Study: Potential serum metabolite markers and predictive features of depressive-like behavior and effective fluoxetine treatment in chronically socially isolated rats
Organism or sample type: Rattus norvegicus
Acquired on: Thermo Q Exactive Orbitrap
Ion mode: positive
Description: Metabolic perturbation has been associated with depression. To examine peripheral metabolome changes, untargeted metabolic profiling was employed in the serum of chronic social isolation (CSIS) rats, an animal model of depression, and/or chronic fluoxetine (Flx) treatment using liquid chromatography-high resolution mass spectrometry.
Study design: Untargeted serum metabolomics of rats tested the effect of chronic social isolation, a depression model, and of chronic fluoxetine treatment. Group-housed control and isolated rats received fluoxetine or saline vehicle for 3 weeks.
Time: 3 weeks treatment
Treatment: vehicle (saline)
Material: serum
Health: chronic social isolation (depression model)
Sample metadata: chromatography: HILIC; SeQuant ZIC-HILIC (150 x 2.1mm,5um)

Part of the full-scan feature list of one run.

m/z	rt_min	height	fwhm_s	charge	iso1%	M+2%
142.086	1.55	1.4e5	13	-	-	-
136.075	1.55	1.3e5	20	-	-	-
244.153	1.55	1.3e5	23	-	-	-
156.102	1.55	1.2e5	13	-	-	-
132.080	1.55	1.1e5	20	-	-	-
140.070	1.55	1.1e5	13	-	-	-
228.122	1.55	1.0e5	20	-	-	-
200.091	1.55	9.8e4	37	-	-	-
216.122	1.55	9.6e4	20	-	-	-
100.071	1.55	9.0e4	16	-	-	-
182.081	1.55	8.3e4	20	-	-	-
167.081	1.55	8.2e4	20	-	-	-
242.138	1.55	7.2e4	20	-	-	-
144.065	1.55	7.2e4	20	-	-	-
214.107	1.55	6.5e4	27	-	-	-
226.107	1.55	5.6e4	33	-	-	-
388.253	1.60	9.0e5	13	-	-	-
219.112	1.60	9.0e5	13	-	-	-
208.133	1.60	7.5e5	16	-	-	-
169.097	1.60	5.1e5	10	-	-	-
141.066	1.60	2.5e5	16	-	-	-
213.123	1.60	2.2e5	13	-	-	-
110.060	1.60	1.5e5	13	-	-	-
188.070	1.60	1.4e5	10	-	-	-
225.123	1.60	1.4e5	16	-	-	-
148.075	1.60	1.3e5	13	-	-	-
112.075	1.60	1.2e5	13	-	-	-
301.117	1.60	9.3e4	16	-	-	-
133.076	1.60	9.3e4	33	-	-	-
119.089	1.60	4.8e4	26	-	-	-
122.084	1.60	4.6e4	27	-	-	-
141.113	1.60	3.3e4	34	-	-	-
104.070	1.66	2.6e5	16	-	-	-
152.107	1.66	2.3e5	16	-	-	-
151.086	1.66	2.1e5	16	-	-	-
128.107	1.66	2.1e5	10	-	-	-
177.102	1.72	1.3e6	16	-	-	-
195.112	1.72	4.0e5	16	-	-	-
135.091	1.72	1.8e5	13	-	-	-
147.983	1.72	4.1e4	30	-	-	-
